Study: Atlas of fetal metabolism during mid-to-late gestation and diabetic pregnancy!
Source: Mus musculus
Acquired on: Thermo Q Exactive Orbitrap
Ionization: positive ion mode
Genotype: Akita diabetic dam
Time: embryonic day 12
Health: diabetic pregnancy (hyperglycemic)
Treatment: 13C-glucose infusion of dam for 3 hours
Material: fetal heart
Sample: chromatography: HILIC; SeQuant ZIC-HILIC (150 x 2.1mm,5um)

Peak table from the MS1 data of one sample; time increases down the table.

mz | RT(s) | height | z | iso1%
360.1490 | 468 | 1.6e5 | 1 | 36
361.1815 | 468 | 1.1e5 | - | -
144.9817 | 468 | 1.0e5 | - | -
513.1375 | 468 | 9.3e4 | - | -
437.1331 | 468 | 9.2e4 | - | -
204.1224 | 468 | 7.5e4 | - | -
148.0844 | 468 | 6.5e4 | - | -
315.1416 | 468 | 6.1e4 | - | -
352.0998 | 468 | 2.9e4 | - | -
148.0399 | 471 | 2.2e5 | - | -
202.0700 | 471 | 2.0e5 | - | -
493.1207 | 471 | 1.9e5 | 1 | 27
629.2502 | 471 | 1.8e5 | - | -
148.1076 | 471 | 1.6e5 | - | -
477.1594 | 471 | 1.1e5 | - | -
309.0862 | 471 | 8.3e4 | - | -
86.0603 | 471 | 7.7e4 | - | -
238.0441 | 471 | 7.4e4 | - | -
148.0341 | 471 | 6.7e4 | - | -
170.0413 | 471 | 6.6e4 | - | -
499.1410 | 471 | 5.5e4 | - | -
149.0434 | 471 | 5.3e4 | - | -
87.0443 | 471 | 5.0e4 | - | -
474.1491 | 471 | 4.5e4 | - | -
331.1249 | 471 | 4.2e4 | - | -
248.1689 | 471 | 3.8e4 | - | -
111.0553 | 471 | 3.5e4 | - | -
196.0793 | 471 | 3.4e4 | - | -
98.9836 | 474 | 1.9e5 | - | -
175.0708 | 474 | 9.6e4 | - | -
367.2190 | 474 | 9.0e4 | - | -
421.1097 | 474 | 8.2e4 | - | -
80.9730 | 474 | 5.4e4 | - | -
195.1218 | 474 | 4.7e4 | - | -
103.0583 | 474 | 4.3e4 | - | -
132.1016 | 474 | 4.2e4 | - | -
71.0721 | 474 | 4.0e4 | - | -
83.0607 | 474 | 3.8e4 | - | -
150.0740 | 474 | 3.4e4 | - | -
117.0657 | 474 | 3.2e4 | - | -
104.1060 | 474 | 2.9e4 | - | -
148.0536 | 478 | 2.0e5 | - | -
297.5870 | 478 | 1.8e5 | - | -
148.0127 | 478 | 1.6e5 | - | -
86.0960 | 478 | 1.1e5 | - | -
148.1090 | 478 | 7.5e4 | - | -
148.0366 | 478 | 7.5e4 | - | -
148.0468 | 478 | 7.4e4 | - | -
654.2041 | 478 | 6.7e4 | - | -
91.7836 | 478 | 5.8e4 | - | -
146.9799 | 478 | 5.4e4 | - | -
150.0606 | 478 | 4.3e4 | - | -
339.1413 | 481 | 2.1e5 | - | -
367.1622 | 481 | 2.0e5 | - | -
136.0508 | 481 | 1.9e5 | - | -
222.0283 | 481 | 1.8e5 | - | -
79.0216 | 481 | 1.4e5 | - | -
578.2247 | 481 | 1.3e5 | - | -
203.1136 | 481 | 1.2e5 | - | -
367.0587 | 481 | 1.1e5 | - | -
339.1066 | 481 | 9.2e4 | - | -
367.2116 | 481 | 8.2e4 | - | -
325.1184 | 481 | 6.9e4 | - | -
263.0485 | 481 | 6.4e4 | - | -
417.1412 | 481 | 4.9e4 | - | -
799.2372 | 481 | 3.9e4 | - | -
422.2032 | 481 | 3.0e4 | - | -
158.0441 | 484 | 2.1e5 | - | -
351.1084 | 484 | 2.0e5 | - | -
336.1388 | 484 | 1.1e5 | - | -
359.1672 | 484 | 1.1e5 | - | -
582.2080 | 484 | 9.2e4 | - | -
384.1132 | 484 | 8.4e4 | - | -
318.0465 | 484 | 5.8e4 | - | -
285.1183 | 484 | 4.1e4 | - | -
428.1774 | 487 | 1.5e5 | - | -
381.1016 | 487 | 1.3e5 | - | -
184.0040 | 487 | 1.2e5 | - | -
144.0651 | 487 | 6.9e4 | - | -
423.1814 | 487 | 4.3e4 | - | -
379.1300 | 487 | 2.4e4 | - | -
88.0396 | 490 | 1.2e5 | - | -
246.0785 | 490 | 1.1e5 | - | -
137.0543 | 490 | 1.0e5 | - | -
339.0914 | 490 | 9.9e4 | - | -
116.0342 | 490 | 9.0e4 | - | -
198.0839 | 490 | 7.0e4 | - | -
190.0252 | 490 | 6.7e4 | - | -
358.1207 | 490 | 5.4e4 | - | -
284.0315 | 490 | 4.0e4 | - | -
298.0954 | 490 | 3.9e4 | - | -
164.0911 | 490 | 3.8e4 | - | -
610.2294 | 490 | 3.4e4 | - | -
134.0615 | 490 | 3.3e4 | - | -
271.1028 | 490 | 3.3e4 | - | -
134.0032 | 490 | 3.1e4 | - | -
134.0268 | 490 | 2.9e4 | - | -
74.0240 | 490 | 1.8e4 | - | -
114.0549 | 490 | 1.5e4 | - | -
198.0364 | 494 | 1.1e5 | - | -
165.1383 | 494 | 7.2e4 | - | -
102.1278 | 494 | 5.7e4 | - | -
250.0921 | 494 | 5.4e4 | - | -
456.1986 | 494 | 4.4e4 | - | -
156.0971 | 494 | 3.7e4 | - | -
246.1552 | 494 | 3.4e4 | - | -
171.1375 | 494 | 2.3e4 | - | -
264.0537 | 494 | 2.3e4 | - | -
264.0889 | 494 | 1.9e4 | - | -
511.0945 | 497 | 1.4e5 | - | -
378.0678 | 497 | 1.3e5 | - | -
245.0601 | 497 | 1.2e5 | - | -
306.0572 | 497 | 1.1e5 | - | -
157.0735 | 497 | 8.5e4 | - | -
238.0913 | 497 | 5.6e4 | - | -
302.0623 | 497 | 3.9e4 | - | -
112.0505 | 497 | 3.3e4 | - | -
617.1774 | 497 | 2.4e4 | - | -
381.0776 | 497 | 2.1e4 | - | -
165.1129 | 497 | 1.9e4 | - | -
195.0024 | 500 | 2.1e5 | - | -
560.0767 | 500 | 1.8e5 | 1 | 20
190.0466 | 500 | 1.2e5 | - | -
282.1173 | 500 | 1.1e5 | - | -
306.0742 | 500 | 9.5e4 | - | -
356.0855 | 500 | 9.1e4 | - | -
260.0867 | 500 | 7.0e4 | - | -
313.1221 | 500 | 6.0e4 | - | -
476.1597 | 500 | 4.6e4 | - | -
156.0560 | 500 | 4.5e4 | - | -
292.1013 | 500 | 4.4e4 | - | -
308.0638 | 500 | 4.1e4 | - | -
307.0606 | 500 | 4.1e4 | - | -
201.1593 | 500 | 3.9e4 | - | -
204.1225 | 500 | 3.8e4 | - | -
248.0521 | 500 | 3.6e4 | - | -
160.1328 | 500 | 3.5e4 | - | -
212.0774 | 500 | 3.5e4 | - | -
406.0887 | 500 | 3.3e4 | - | -
134.0808 | 500 | 3.3e4 | - | -
255.0079 | 500 | 3.1e4 | - | -
406.1260 | 500 | 3.0e4 | - | -
122.0810 | 500 | 2.9e4 | - | -
189.0580 | 500 | 2.7e4 | - | -
582.0583 | 500 | 2.4e4 | - | -
453.0527 | 500 | 2.3e4 | - | -
314.1253 | 500 | 2.3e4 | - | -
323.1006 | 500 | 2.1e4 | - | -
239.1859 | 500 | 1.9e4 | - | -
198.0124 | 500 | 1.9e4 | - | -
134.1173 | 500 | 1.9e4 | - | -
315.1286 | 500 | 1.7e4 | - | -
431.0710 | 503 | 1.4e5 | - | -
311.1153 | 503 | 1.3e5 | - | -
205.0813 | 503 | 1.3e5 | - | -
212.0592 | 503 | 1.2e5 | - | -
312.1187 | 503 | 1.1e5 | - | -
365.1039 | 503 | 8.8e4 | 1 | 16
188.0546 | 503 | 8.4e4 | - | -
176.0305 | 503 | 8.1e4 | - | -
316.1321 | 503 | 7.8e4 | 1 | 28
156.0543 | 503 | 4.7e4 | - | -
288.0638 | 503 | 3.6e4 | - | -
442.1836 | 503 | 2.6e4 | - | -
207.1236 | 503 | 2.0e4 | - | -
193.1329 | 503 | 1.9e4 | - | -
185.0551 | 503 | 1.7e4 | - | -
253.0077 | 503 | 1.6e4 | - | -
178.1221 | 503 | 1.5e4 | - | -
395.1075 | 506 | 6.4e4 | - | -
188.1752 | 506 | 4.4e4 | - | -
347.0235 | 506 | 4.4e4 | - | -
212.1324 | 506 | 4.1e4 | - | -
212.1155 | 506 | 3.7e4 | - | -
741.1232 | 506 | 3.5e4 | - | -
172.0713 | 506 | 3.5e4 | - | -
384.0552 | 506 | 3.0e4 | - | -
256.0934 | 506 | 3.0e4 | - | -
220.0807 | 506 | 2.5e4 | - | -
210.0602 | 506 | 1.7e4 | - | -
276.0832 | 506 | 1.6e4 | - | -
140.0102 | 506 | 1.4e4 | - | -
185.1167 | 506 | 1.2e4 | - | -
317.1529 | 506 | 1.2e4 | - | -
234.0241 | 509 | 1.4e5 | - | -
423.0771 | 509 | 9.2e4 | - | -
342.0681 | 509 | 6.7e4 | - | -
317.0635 | 509 | 6.5e4 | - | -
260.0520 | 509 | 6.4e4 | - | -
216.0136 | 509 | 4.8e4 | - | -
519.1769 | 509 | 3.9e4 | - | -
290.0190 | 509 | 3.5e4 | - | -
282.0268 | 509 | 3.3e4 | - | -
343.1222 | 509 | 3.0e4 | - | -
340.0283 | 509 | 2.8e4 | - | -
268.0651 | 509 | 2.3e4 | - | -
246.1327 | 509 | 1.9e4 | - | -
791.1507 | 509 | 1.9e4 | - | -
250.0553 | 509 | 1.8e4 | - | -
450.1257 | 509 | 1.7e4 | - | -
204.0859 | 512 | 2.4e5 | 1 | 14
192.0318 | 512 | 1.8e5 | 1 | 14
423.1289 | 512 | 1.7e5 | - | -
630.0686 | 512 | 1.7e5 | 1 | 25
214.0982 | 512 | 1.4e5 | 1 | 8
191.0656 | 512 | 1.4e5 | - | -
212.0861 | 512 | 1.4e5 | - | -
615.1520 | 512 | 1.2e5 | 1 | 18
212.1050 | 512 | 1.0e5 | - | -
819.1213 | 512 | 8.7e4 | - | -
614.1064 | 512 | 7.1e4 | - | -
300.0371 | 512 | 7.1e4 | - | -
281.2656 | 512 | 6.1e4 | - | -
212.0525 | 512 | 4.7e4 | - | -
240.1414 | 512 | 4.6e4 | - | -
257.1485 | 512 | 3.9e4 | - | -
297.2889 | 512 | 3.8e4 | - | -
652.0502 | 512 | 3.7e4 | - | -
422.0342 | 512 | 3.7e4 | - | -
160.0964 | 512 | 3.5e4 | - | -
631.1330 | 512 | 3.2e4 | - | -
195.0420 | 512 | 3.1e4 | - | -
613.1028 | 512 | 3.1e4 | - | -
188.0313 | 512 | 3.0e4 | - | -
380.1217 | 512 | 2.8e4 | - | -
213.0395 | 512 | 2.6e4 | - | -
296.2572 | 512 | 2.6e4 | - | -
138.0545 | 512 | 2.6e4 | - | -
290.0469 | 512 | 1.9e4 | - | -
168.0684 | 512 | 1.5e4 | - | -
212.0837 | 516 | 1.5e5 | - | -
235.0916 | 516 | 9.9e4 | - | -
171.0047 | 516 | 5.0e4 | - | -
262.0677 | 516 | 4.2e4 | - | -
263.0070 | 516 | 3.3e4 | - | -
272.0867 | 516 | 2.8e4 | - | -
450.0168 | 516 | 2.7e4 | - | -
567.2149 | 516 | 2.3e4 | - | -
280.0335 | 516 | 2.1e4 | - | -
515.1458 | 516 | 2.1e4 | - | -
169.0238 | 516 | 1.7e4 | - | -
89.0712 | 516 | 1.4e4 | - | -
128.0704 | 516 | 1.2e4 | - | -
198.1118 | 516 | 1.2e4 | - | -
290.2677 | 516 | 1.1e4 | - | -
240.1698 | 516 | 1.1e4 | - | -
353.0606 | 519 | 1.7e5 | - | -
749.1053 | 519 | 1.3e5 | 1 | 28
561.1951 | 519 | 7.4e4 | 1 | 40
262.1022 | 519 | 7.1e4 | - | -
212.1251 | 519 | 6.5e4 | - | -
382.1328 | 519 | 6.1e4 | - | -
212.0134 | 519 | 6.1e4 | - | -
771.0874 | 519 | 5.4e4 | - | -
375.0426 | 519 | 4.0e4 | - | -
212.1387 | 519 | 3.0e4 | - | -
175.0821 | 519 | 2.4e4 | - | -
142.0192 | 519 | 1.9e4 | - | -
466.0603 | 519 | 1.8e4 | - | -
441.0555 | 519 | 1.5e4 | - | -
195.0646 | 519 | 9.5e3 | - | -
890.1235 | 522 | 4.8e4 | - | -
569.0534 | 522 | 3.6e4 | - | -
241.0482 | 522 | 3.4e4 | - | -
494.0792 | 522 | 3.2e4 | - | -
611.2307 | 522 | 1.9e4 | - | -
275.1699 | 522 | 1.8e4 | - | -
541.1618 | 522 | 1.7e4 | - | -
134.0992 | 522 | 1.6e4 | - | -
95.0606 | 522 | 1.6e4 | - | -
422.2227 | 522 | 1.4e4 | - | -
463.0375 | 522 | 1.3e4 | - | -
166.0858 | 522 | 1.2e4 | - | -
325.0911 | 525 | 1.3e5 | 1 | 9
156.0696 | 525 | 4.9e4 | - | -
156.0706 | 525 | 4.7e4 | - | -
422.1243 | 525 | 4.5e4 | - | -
319.1598 | 525 | 4.0e4 | - | -
235.1166 | 525 | 2.1e4 | - | -
143.0231 | 525 | 2.0e4 | - | -
312.1304 | 525 | 1.9e4 | - | -
710.0719 | 525 | 1.8e4 | - | -
111.0747 | 525 | 1.3e4 | - | -
446.0449 | 528 | 1.6e5 | - | -
565.0816 | 528 | 1.3e5 | - | -
212.0624 | 528 | 8.3e4 | - | -
268.1017 | 528 | 7.8e4 | - | -
220.0029 | 528 | 6.0e4 | - | -
587.0651 | 528 | 5.6e4 | - | -
343.0108 | 528 | 4.7e4 | - | -
494.1314 | 528 | 4.5e4 | - | -
221.0762 | 528 | 4.4e4 | - | -
204.1337 | 528 | 3.8e4 | - | -
706.1000 | 528 | 3.7e4 | - | -
466.0191 | 528 | 3.6e4 | - | -
180.0865 | 528 | 3.2e4 | - | -
212.0553 | 528 | 3.0e4 | - | -
231.0258 | 528 | 3.0e4 | - | -
728.0818 | 528 | 2.4e4 | - | -
220.9987 | 528 | 2.0e4 | - | -
156.0499 | 528 | 1.9e4 | - | -
289.1608 | 528 | 1.9e4 | - | -
261.1543 | 528 | 1.9e4 | - | -
609.0461 | 528 | 1.9e4 | - | -
462.0082 | 528 | 1.6e4 | - | -
142.0031 | 528 | 1.5e4 | - | -
449.1085 | 528 | 1.5e4 | - | -
347.0729 | 528 | 1.5e4 | - | -
321.0003 | 528 | 1.0e4 | - | -
276.1544 | 532 | 2.2e5 | 1 | 12
349.0530 | 532 | 1.6e5 | 1 | 12
232.1396 | 532 | 1.0e5 | - | -
205.0343 | 532 | 9.5e4 | - | -
327.0076 | 532 | 8.8e4 | - | -
490.0714 | 532 | 5.8e4 | - | -
468.0274 | 532 | 3.9e4 | - | -
179.9817 | 532 | 3.5e4 | - | -
392.1106 | 532 | 3.4e4 | - | -
293.0831 | 532 | 3.0e4 | - | -
372.0443 | 532 | 3.0e4 | - | -
137.0454 | 532 | 2.8e4 | - | -
262.0254 | 532 | 2.6e4 | - | -
364.9927 | 532 | 2.4e4 | - | -
631.0913 | 532 | 2.3e4 | - | -
516.1136 | 532 | 2.2e4 | - | -
290.0834 | 532 | 2.2e4 | - | -
246.0481 | 532 | 2.1e4 | - | -
120.9660 | 532 | 2.1e4 | - | -
445.1633 | 532 | 1.9e4 | - | -
158.1646 | 532 | 1.8e4 | - | -
76.0761 | 532 | 1.6e4 | - | -
248.0867 | 532 | 1.6e4 | - | -
233.1490 | 532 | 1.5e4 | - | -
446.0321 | 532 | 1.5e4 | - | -
185.1279 | 532 | 1.4e4 | - | -
205.0219 | 532 | 1.4e4 | - | -
432.2361 | 532 | 1.3e4 | - | -
513.0621 | 532 | 1.1e4 | - | -
185.9897 | 535 | 1.2e5 | - | -
335.0724 | 535 | 8.1e4 | - | -
217.1540 | 535 | 6.1e4 | - | -
375.0947 | 535 | 5.7e4 | - | -
248.0520 | 535 | 3.9e4 | - | -
262.1383 | 535 | 3.3e4 | - | -
183.1487 | 535 | 2.8e4 | - | -
465.0767 | 535 | 2.4e4 | - | -
241.9849 | 535 | 2.0e4 | - | -
136.0965 | 535 | 2.0e4 | - | -
234.1441 | 535 | 2.0e4 | - | -
476.0913 | 535 | 1.9e4 | - | -
394.0260 | 535 | 1.9e4 | - | -
348.9898 | 535 | 1.7e4 | - | -
371.0348 | 535 | 1.7e4 | - | -
201.9637 | 535 | 1.5e4 | - | -
260.9914 | 535 | 1.3e4 | - | -
200.0185 | 535 | 1.1e4 | - | -
153.0906 | 535 | 9.8e3 | - | -
146.1648 | 538 | 1.9e5 | 1 | 7
161.1279 | 538 | 7.0e4 | - | -
184.0237 | 538 | 7.0e4 | - | -
186.1595 | 538 | 6.3e4 | - | -
213.0150 | 538 | 2.4e4 | - | -
207.9718 | 538 | 2.3e4 | - | -
253.0076 | 538 | 2.2e4 | - | -
171.0873 | 538 | 2.2e4 | - | -
697.2142 | 538 | 2.1e4 | - | -
173.1644 | 538 | 1.2e4 | - | -
397.0764 | 538 | 1.0e4 | - | -
145.0967 | 538 | 1.0e4 | - | -
189.1479 | 538 | 9.1e3 | - | -
129.0656 | 538 | 7.7e3 | - | -
250.0500 | 541 | 1.9e5 | 1 | 7
338.0845 | 541 | 1.4e5 | 1 | 9
324.0578 | 541 | 1.1e5 | 1 | 11
389.1303 | 541 | 8.6e4 | 1 | 17
588.0848 | 541 | 8.2e4 | - | -
205.0814 | 541 | 6.4e4 | - | -
156.0255 | 541 | 4.8e4 | - | -
156.0986 | 541 | 3.8e4 | - | -
88.1124 | 541 | 3.6e4 | - | -
178.0581 | 541 | 3.2e4 | - | -
209.0683 | 541 | 2.6e4 | - | -
262.1496 | 541 | 2.4e4 | - | -
227.0628 | 541 | 1.9e4 | - | -
277.0938 | 541 | 8.5e3 | - | -
92.0709 | 541 | 7.4e3 | - | -
193.0943 | 545 | 8.8e4 | - | -
366.0795 | 545 | 5.7e4 | - | -
304.1602 | 545 | 5.5e4 | - | -
402.0546 | 545 | 4.5e4 | 1 | 21
156.1280 | 545 | 3.6e4 | - | -
346.0392 | 545 | 3.5e4 | - | -
156.0966 | 545 | 3.4e4 | - | -
198.0966 | 545 | 3.0e4 | - | -
219.0260 | 545 | 2.4e4 | - | -
424.0365 | 545 | 2.4e4 | - | -
190.1181 | 545 | 2.1e4 | - | -
301.0694 | 545 | 2.0e4 | - | -
610.0676 | 545 | 2.0e4 | - | -
383.1141 | 545 | 1.9e4 | - | -
